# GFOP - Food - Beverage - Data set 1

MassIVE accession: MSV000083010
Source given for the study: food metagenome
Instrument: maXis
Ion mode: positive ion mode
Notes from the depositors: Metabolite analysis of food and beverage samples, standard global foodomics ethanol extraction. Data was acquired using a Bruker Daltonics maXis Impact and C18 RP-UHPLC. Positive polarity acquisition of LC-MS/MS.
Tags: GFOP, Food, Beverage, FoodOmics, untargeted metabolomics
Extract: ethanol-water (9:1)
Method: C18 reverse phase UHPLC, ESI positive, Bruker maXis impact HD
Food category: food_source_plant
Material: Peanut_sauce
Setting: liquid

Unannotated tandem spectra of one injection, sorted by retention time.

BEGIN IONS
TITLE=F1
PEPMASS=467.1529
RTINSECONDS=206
323.110 90
405.152 159
406.159 38
407.134 85
467.152 999
END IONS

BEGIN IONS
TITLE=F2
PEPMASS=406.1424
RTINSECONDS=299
206.086 51
207.096 78
235.087 56
263.082 999
264.086 196
281.090 189
282.097 53
309.086 210
310.090 62
406.146 59
END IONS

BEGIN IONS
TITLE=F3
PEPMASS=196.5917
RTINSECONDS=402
94.044 45
115.012 41
122.037 178
123.037 43
127.006 160
137.061 999
141.039 52
145.017 107
150.045 189
END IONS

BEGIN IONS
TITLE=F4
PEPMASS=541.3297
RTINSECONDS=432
86.098 60
104.108 511
146.984 155
184.075 66
339.292 196
340.293 56
475.217 53
485.263 999
486.268 163
504.345 106
539.318 262
541.327 46
END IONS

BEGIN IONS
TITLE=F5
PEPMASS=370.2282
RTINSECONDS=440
122.036 63
137.061 999
138.065 78
177.089 87
194.059 67
233.048 249
251.060 472
252.066 60
256.025 57
269.073 225
270.075 60
288.990 53
END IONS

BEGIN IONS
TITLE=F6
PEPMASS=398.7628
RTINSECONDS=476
86.100 80
125.002 92
163.016 124
181.029 46
184.076 68
313.203 96
317.197 45
319.196 511
320.202 89
331.219 183
337.206 999
338.210 248
339.211 57
355.215 73
END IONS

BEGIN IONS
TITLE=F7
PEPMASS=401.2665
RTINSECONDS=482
86.099 116
125.000 145
163.016 169
181.026 43
184.075 126
198.968 52
295.191 58
313.207 109
319.196 556
320.201 66
331.217 170
332.225 60
337.207 999
338.207 199
339.212 82
355.217 148
360.214 43
END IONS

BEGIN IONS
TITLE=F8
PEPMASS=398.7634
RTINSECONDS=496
86.099 85
125.001 147
163.017 246
181.025 63
184.074 91
295.192 47
313.208 88
319.196 369
320.204 71
331.217 158
337.206 999
338.211 179
355.215 124
END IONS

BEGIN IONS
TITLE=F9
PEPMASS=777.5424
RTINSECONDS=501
86.099 58
146.983 999
164.992 58
184.074 690
239.239 53
263.238 60
465.236 59
478.330 131
479.331 65
502.330 159
503.334 55
575.505 485
576.505 130
597.485 751
598.488 187
721.477 677
722.482 196
723.488 58
777.547 56
END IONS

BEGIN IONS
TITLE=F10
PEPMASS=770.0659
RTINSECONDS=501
146.981 107
184.075 999
185.077 78
478.333 52
575.505 64
597.487 107
598.495 43
721.487 99
758.563 107
759.574 57
END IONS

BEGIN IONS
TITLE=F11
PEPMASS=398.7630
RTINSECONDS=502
86.098 112
125.001 124
163.017 178
184.075 65
313.209 80
319.196 348
320.199 75
331.217 139
337.206 999
338.210 173
355.216 107
END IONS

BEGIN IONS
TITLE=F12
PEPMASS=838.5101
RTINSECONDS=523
146.982 314
184.068 54
262.053 132
575.502 309
576.509 285
577.513 76
597.483 242
598.490 92
721.479 379
722.482 193
723.487 48
780.554 999
781.554 539
782.560 109
END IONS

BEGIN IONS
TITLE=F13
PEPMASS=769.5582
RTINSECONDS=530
146.982 135
184.074 999
185.079 48
195.004 210
575.510 95
576.508 57
597.485 131
598.492 60
625.520 50
626.523 41
721.480 72
722.479 44
758.561 72
759.572 48
END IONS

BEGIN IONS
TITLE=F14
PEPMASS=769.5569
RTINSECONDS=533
123.118 41
146.982 151
164.009 78
184.075 999
195.004 474
575.512 116
576.506 50
597.491 149
598.486 72
625.525 127
626.528 79
721.477 117
723.488 52
758.576 157
759.573 125
END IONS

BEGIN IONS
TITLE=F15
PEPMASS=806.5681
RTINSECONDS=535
86.098 67
146.983 783
164.995 73
184.075 112
263.234 35
265.258 44
465.241 48
502.341 35
601.518 309
602.520 122
621.490 40
623.502 730
624.505 286
625.503 79
745.477 34
747.493 637
748.497 367
749.501 57
780.554 33
804.549 36
806.566 999
END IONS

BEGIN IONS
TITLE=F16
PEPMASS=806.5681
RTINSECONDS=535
86.099 68
146.982 950
184.072 47
265.257 41
467.253 39
601.520 348
602.525 136
621.480 44
623.502 675
624.508 250
625.507 77
747.493 595
748.498 290
749.495 68
780.551 43
804.553 47
806.565 999
END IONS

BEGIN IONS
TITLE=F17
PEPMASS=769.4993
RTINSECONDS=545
109.103 44
146.984 85
164.011 83
184.074 319
195.004 999
196.007 59
339.291 98
575.503 194
576.508 87
597.484 134
598.492 43
625.521 553
626.523 247
627.523 77
758.570 58
769.498 294
END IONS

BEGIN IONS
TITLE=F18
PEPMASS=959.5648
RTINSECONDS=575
264.271 73
282.281 40
618.620 94
619.635 46
681.358 65
682.344 40
788.514 48
959.571 999
END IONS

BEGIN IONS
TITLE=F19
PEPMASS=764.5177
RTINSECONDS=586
109.108 47
120.967 445
123.119 53
145.997 72
149.129 46
164.009 999
184.074 919
185.077 240
186.080 246
195.004 574
263.239 45
339.292 62
341.309 104
439.224 118
440.220 71
441.234 64
575.502 300
576.509 114
577.521 50
597.479 56
601.520 578
602.520 267
603.535 153
604.538 59
623.503 883
624.502 336
625.516 605
626.521 284
627.537 56
721.478 355
722.481 255
723.487 127
724.503 63
761.495 72
761.583 102
764.517 767
END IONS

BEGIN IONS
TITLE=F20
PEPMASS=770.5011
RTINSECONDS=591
164.010 54
184.074 84
195.004 999
575.506 183
576.511 55
597.489 89
601.524 95
626.523 80
627.527 44
629.551 126
630.554 73
633.504 57
767.541 43
770.504 111
END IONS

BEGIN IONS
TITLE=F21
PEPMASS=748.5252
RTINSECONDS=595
95.086 68
109.103 40
123.118 41
184.073 130
263.237 86
313.275 56
337.275 95
387.287 89
575.503 819
576.507 318
577.511 98
603.533 285
604.539 999
605.541 272
606.541 48
END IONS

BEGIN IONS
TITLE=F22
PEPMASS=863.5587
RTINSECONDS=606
263.237 66
283.020 157
603.534 999
604.538 465
605.542 108
860.537 49
END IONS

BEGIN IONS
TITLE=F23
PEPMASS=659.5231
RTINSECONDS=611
355.290 115
377.267 49
437.365 98
465.392 42
521.462 59
522.461 45
659.520 999
END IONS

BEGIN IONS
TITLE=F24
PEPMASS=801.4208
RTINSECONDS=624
146.981 63
184.075 123
355.290 46
377.265 76
523.471 79
620.637 81
621.482 43
623.503 47
633.507 999
634.512 475
635.515 84
659.525 224
660.527 106
661.525 41
747.497 44
END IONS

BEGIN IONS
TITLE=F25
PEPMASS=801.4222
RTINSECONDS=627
146.983 60
184.075 63
383.314 54
405.296 47
620.640 50
633.506 999
634.508 374
635.516 101
659.520 181
660.526 45
747.492 58
799.531 175
END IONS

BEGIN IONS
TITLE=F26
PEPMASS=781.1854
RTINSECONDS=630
184.075 999
781.185 149
END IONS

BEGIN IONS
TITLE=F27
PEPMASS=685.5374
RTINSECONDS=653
95.090 24
339.295 35
381.308 47
383.316 58
384.320 22
405.302 49
407.316 72
408.324 26
409.331 62
429.294 29
430.308 26
575.505 83
576.507 42
597.491 62
598.486 34
683.441 23
685.536 999
END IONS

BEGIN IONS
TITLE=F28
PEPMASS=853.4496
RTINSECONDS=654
575.506 45
685.537 999
686.539 475
687.539 158
END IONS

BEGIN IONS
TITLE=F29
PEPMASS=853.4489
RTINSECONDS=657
285.011 60
299.064 70
355.071 225
356.070 93
357.069 74
359.032 101
371.104 101
429.090 57
685.539 999
686.541 481
687.543 91
END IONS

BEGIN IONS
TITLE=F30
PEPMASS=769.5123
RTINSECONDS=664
80.951 98
184.072 64
195.004 278
262.250 56
575.501 88
627.535 128
628.546 59
685.533 72
711.551 999
712.556 504
713.552 90
767.472 56
769.506 105
END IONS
